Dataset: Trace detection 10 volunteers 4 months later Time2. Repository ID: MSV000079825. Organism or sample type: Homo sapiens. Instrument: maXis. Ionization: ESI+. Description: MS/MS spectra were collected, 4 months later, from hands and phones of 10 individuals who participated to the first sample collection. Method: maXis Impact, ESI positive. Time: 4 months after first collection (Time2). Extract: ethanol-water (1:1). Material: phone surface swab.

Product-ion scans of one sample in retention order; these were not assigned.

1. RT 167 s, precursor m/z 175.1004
peakList <- data.frame(mass = c(157.087, 175.098, 111.081, 129.090, 121.063, 139.072, 158.089, 154.071, 131.912, 151.053, 165.084, 152.059, 132.045, 122.073),
  rel = c(1.00, 0.34, 0.26, 0.11, 0.07, 0.06, 0.06, 0.06, 0.06, 0.05, 0.04, 0.04, 0.04, 0.04))

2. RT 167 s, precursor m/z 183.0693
peakList <- data.frame(mass = c(183.066, 123.044, 155.070, 95.048, 140.048, 165.091, 170.060, 169.046, 153.051, 124.046, 141.958, 173.080, 124.087, 156.074),
  rel = c(1.00, 0.83, 0.53, 0.32, 0.14, 0.13, 0.09, 0.09, 0.09, 0.09, 0.08, 0.08, 0.06, 0.06))

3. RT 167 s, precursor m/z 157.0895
peakList <- data.frame(mass = c(111.081, 157.088, 139.078, 83.083, 95.087, 97.097, 148.042, 129.090, 97.063, 96.095, 112.081, 93.068, 94.021, 130.095),
  rel = c(1.00, 0.71, 0.39, 0.33, 0.20, 0.20, 0.18, 0.17, 0.16, 0.16, 0.15, 0.14, 0.14, 0.13))

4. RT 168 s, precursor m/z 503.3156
peakList <- data.frame(mass = c(503.310, 133.087, 89.060, 177.113, 221.142, 353.219, 459.283, 283.172, 181.051, 265.165, 178.114, 500.205, 501.205, 301.162),
  rel = c(1.00, 0.49, 0.32, 0.22, 0.18, 0.12, 0.09, 0.08, 0.07, 0.07, 0.07, 0.06, 0.06, 0.05))

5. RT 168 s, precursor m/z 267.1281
peakList <- data.frame(mass = c(249.114, 250.115, 187.077, 204.080, 219.097, 159.080, 161.060, 161.095, 188.080, 231.105, 189.057, 205.086, 190.097, 170.069),
  rel = c(1.00, 0.19, 0.11, 0.08, 0.06, 0.06, 0.06, 0.06, 0.05, 0.04, 0.03, 0.03, 0.03, 0.03))

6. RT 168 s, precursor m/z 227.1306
peakList <- data.frame(mass = c(227.127, 209.156, 182.120, 210.159, 182.079, 151.110, 121.105, 192.145, 164.075, 191.146, 147.051, 196.098, 173.135, 198.202),
  rel = c(1.00, 0.11, 0.07, 0.07, 0.06, 0.05, 0.05, 0.04, 0.03, 0.03, 0.03, 0.03, 0.03, 0.03))

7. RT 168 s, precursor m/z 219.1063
peakList <- data.frame(mass = c(219.103, 174.070, 201.091, 189.093, 131.089, 137.059, 169.071, 127.073, 201.110, 183.101, 186.067, 157.068, 129.070, 141.069),
  rel = c(1.00, 0.19, 0.19, 0.17, 0.09, 0.09, 0.08, 0.07, 0.07, 0.06, 0.06, 0.06, 0.06, 0.05))

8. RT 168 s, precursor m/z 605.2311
peakList <- data.frame(mass = c(605.225, 443.224, 377.153, 181.053, 248.096, 307.150, 301.159, 445.180, 351.174, 294.107, 199.074, 250.119, 316.165, 337.110),
  rel = c(1.00, 0.15, 0.12, 0.11, 0.11, 0.11, 0.11, 0.11, 0.10, 0.09, 0.09, 0.08, 0.08, 0.08))

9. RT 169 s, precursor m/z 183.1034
peakList <- data.frame(mass = c(165.094, 155.040, 142.063, 143.070, 173.060, 83.087, 171.077, 148.047, 99.056, 179.045, 151.071, 155.068, 147.083, 148.069),
  rel = c(1.00, 0.85, 0.84, 0.83, 0.81, 0.72, 0.71, 0.69, 0.66, 0.66, 0.65, 0.65, 0.63, 0.63))

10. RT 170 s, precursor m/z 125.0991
peakList <- data.frame(mass = c(125.098, 97.100, 84.961, 102.980, 107.085, 98.108, 95.078, 83.085),
  rel = c(1.00, 0.31, 0.21, 0.20, 0.20, 0.19, 0.17, 0.16))

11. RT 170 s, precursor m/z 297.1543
peakList <- data.frame(mass = c(279.143, 151.037, 121.101, 211.081, 254.188, 149.134, 263.126, 280.142, 284.054, 95.049, 205.117, 139.108, 141.056, 201.127),
  rel = c(1.00, 0.74, 0.73, 0.72, 0.66, 0.66, 0.63, 0.60, 0.45, 0.45, 0.45, 0.43, 0.43, 0.43))

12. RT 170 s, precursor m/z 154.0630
peakList <- data.frame(mass = c(154.061, 127.035, 129.044, 151.036, 121.044, 128.039, 141.053, 109.067, 119.049, 150.005, 101.026, 145.060, 93.072, 107.031),
  rel = c(1.00, 0.16, 0.06, 0.06, 0.03, 0.03, 0.03, 0.03, 0.03, 0.02, 0.02, 0.02, 0.02, 0.02))

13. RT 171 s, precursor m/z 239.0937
peakList <- data.frame(mass = c(99.045, 169.048, 145.086, 154.930, 220.119, 141.028, 223.094, 194.065, 223.132, 195.099, 95.088, 217.091, 83.085, 207.102),
  rel = c(1.00, 0.85, 0.68, 0.64, 0.64, 0.61, 0.61, 0.60, 0.57, 0.56, 0.55, 0.55, 0.54, 0.54))

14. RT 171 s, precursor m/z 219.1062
peakList <- data.frame(mass = c(189.090, 174.065, 201.091, 133.067, 186.069, 123.039, 187.042, 121.099, 163.035, 117.071, 148.047, 191.118, 155.066, 83.958),
  rel = c(1.00, 0.77, 0.42, 0.37, 0.37, 0.31, 0.31, 0.30, 0.30, 0.29, 0.29, 0.29, 0.28, 0.27))

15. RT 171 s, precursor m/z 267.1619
peakList <- data.frame(mass = c(267.159, 249.111, 250.116, 175.070, 209.113, 125.102, 153.830, 162.058, 171.085, 209.133, 159.131, 239.067, 243.152, 233.162),
  rel = c(1.00, 0.84, 0.33, 0.23, 0.22, 0.17, 0.17, 0.17, 0.16, 0.16, 0.16, 0.16, 0.16, 0.16))

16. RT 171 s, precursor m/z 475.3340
peakList <- data.frame(mass = c(475.327, 307.115, 225.074, 207.139, 220.067, 238.076, 279.142, 313.097, 437.131, 256.151, 119.086, 181.094, 209.116, 419.161),
  rel = c(1.00, 0.15, 0.12, 0.09, 0.09, 0.07, 0.07, 0.07, 0.06, 0.05, 0.05, 0.05, 0.05, 0.05))

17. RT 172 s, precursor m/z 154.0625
peakList <- data.frame(mass = c(154.061, 127.040, 109.103, 123.041, 101.039, 122.060, 137.094, 119.084, 86.059, 120.039, 151.034, 141.016, 93.070, 122.098),
  rel = c(1.00, 0.22, 0.16, 0.15, 0.14, 0.13, 0.11, 0.10, 0.09, 0.09, 0.09, 0.08, 0.07, 0.07))

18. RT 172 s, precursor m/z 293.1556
peakList <- data.frame(mass = c(155.108, 275.149, 271.132, 109.101, 173.117, 233.066, 277.177, 277.150, 249.114, 254.100, 229.145, 253.061, 97.069, 161.066),
  rel = c(1.00, 0.59, 0.46, 0.43, 0.35, 0.31, 0.29, 0.18, 0.17, 0.17, 0.17, 0.16, 0.16, 0.15))

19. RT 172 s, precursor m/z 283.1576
peakList <- data.frame(mass = c(267.169, 123.042, 166.094, 265.142, 144.082, 241.128, 187.110, 183.100, 207.106, 247.142, 262.109, 225.112, 124.083, 247.176),
  rel = c(1.00, 0.75, 0.61, 0.43, 0.39, 0.37, 0.33, 0.31, 0.31, 0.30, 0.25, 0.23, 0.22, 0.21))

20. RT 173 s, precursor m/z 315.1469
peakList <- data.frame(mass = c(315.143, 313.123, 299.098, 211.072, 313.162, 123.116, 305.092, 153.058, 292.087, 287.095, 308.117, 97.065, 151.121, 237.093),
  rel = c(1.00, 0.15, 0.14, 0.14, 0.13, 0.13, 0.13, 0.13, 0.13, 0.12, 0.11, 0.11, 0.11, 0.11))

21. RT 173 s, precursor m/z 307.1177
peakList <- data.frame(mass = c(220.069, 238.080, 169.048, 266.082, 289.101, 166.050, 170.051, 273.178, 221.074, 167.066, 289.146, 305.168, 239.084, 299.121),
  rel = c(1.00, 0.70, 0.50, 0.19, 0.18, 0.17, 0.17, 0.15, 0.14, 0.13, 0.12, 0.12, 0.11, 0.10))

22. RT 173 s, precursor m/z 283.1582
peakList <- data.frame(mass = c(123.041, 267.170, 265.145, 99.041, 167.070, 225.110, 109.103, 121.029, 127.078, 251.123, 209.133, 99.082, 112.090, 128.042),
  rel = c(1.00, 0.94, 0.41, 0.34, 0.29, 0.22, 0.21, 0.21, 0.21, 0.21, 0.20, 0.19, 0.18, 0.18))

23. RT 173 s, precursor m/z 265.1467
peakList <- data.frame(mass = c(99.046, 219.106, 249.115, 231.144, 249.153, 193.081, 167.106, 149.096, 119.088, 175.075, 109.109, 243.233, 215.060, 85.069),
  rel = c(1.00, 0.79, 0.73, 0.66, 0.65, 0.56, 0.52, 0.49, 0.49, 0.47, 0.47, 0.45, 0.44, 0.43))

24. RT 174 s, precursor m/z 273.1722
peakList <- data.frame(mass = c(173.038, 212.077, 197.057, 243.087, 182.050, 257.078, 241.096, 108.993, 249.109, 252.069, 163.039, 221.144, 129.057, 220.136),
  rel = c(1.00, 0.87, 0.76, 0.70, 0.68, 0.66, 0.65, 0.62, 0.62, 0.62, 0.60, 0.60, 0.59, 0.59))

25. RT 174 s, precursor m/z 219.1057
peakList <- data.frame(mass = c(219.102, 151.072, 174.092, 145.002, 157.065, 179.045, 172.096, 211.057, 195.076, 198.106, 210.993, 145.062, 176.077, 187.066),
  rel = c(1.00, 0.38, 0.30, 0.28, 0.25, 0.25, 0.23, 0.23, 0.22, 0.22, 0.22, 0.22, 0.21, 0.21))

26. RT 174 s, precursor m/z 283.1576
peakList <- data.frame(mass = c(123.043, 225.109, 267.173, 265.145, 180.076, 133.104, 183.102, 177.127, 238.111, 167.068, 147.003, 225.134, 270.089, 264.130),
  rel = c(1.00, 0.41, 0.36, 0.25, 0.21, 0.21, 0.20, 0.19, 0.18, 0.17, 0.16, 0.16, 0.16, 0.15))

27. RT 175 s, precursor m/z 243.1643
peakList <- data.frame(mass = c(207.101, 183.103, 123.082, 171.087, 143.109, 125.099, 133.102, 85.063, 208.109, 226.116, 225.150, 207.145, 99.048, 225.115),
  rel = c(1.00, 0.71, 0.38, 0.36, 0.36, 0.35, 0.35, 0.33, 0.33, 0.33, 0.31, 0.30, 0.29, 0.28))

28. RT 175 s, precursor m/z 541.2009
peakList <- data.frame(mass = c(181.051, 182.054, 197.080, 539.301, 227.069, 301.097, 267.157, 343.106, 153.054, 265.104, 279.134, 299.139, 307.116, 281.117),
  rel = c(1.00, 0.17, 0.17, 0.16, 0.13, 0.13, 0.12, 0.12, 0.11, 0.11, 0.11, 0.10, 0.10, 0.10))

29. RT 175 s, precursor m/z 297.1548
peakList <- data.frame(mass = c(279.140, 133.086, 237.094, 177.115, 297.156, 89.061, 211.074, 223.110, 223.077, 233.100, 267.089, 280.142, 155.098, 251.144),
  rel = c(1.00, 0.61, 0.51, 0.47, 0.43, 0.41, 0.33, 0.25, 0.24, 0.22, 0.22, 0.21, 0.21, 0.20))

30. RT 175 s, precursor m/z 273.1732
peakList <- data.frame(mass = c(273.170, 263.074, 252.105, 155.113, 252.080, 173.059, 255.175, 114.088, 168.107, 191.050, 115.031, 155.093, 249.055, 141.072),
  rel = c(1.00, 0.53, 0.24, 0.22, 0.18, 0.17, 0.17, 0.15, 0.15, 0.15, 0.15, 0.15, 0.15, 0.14))
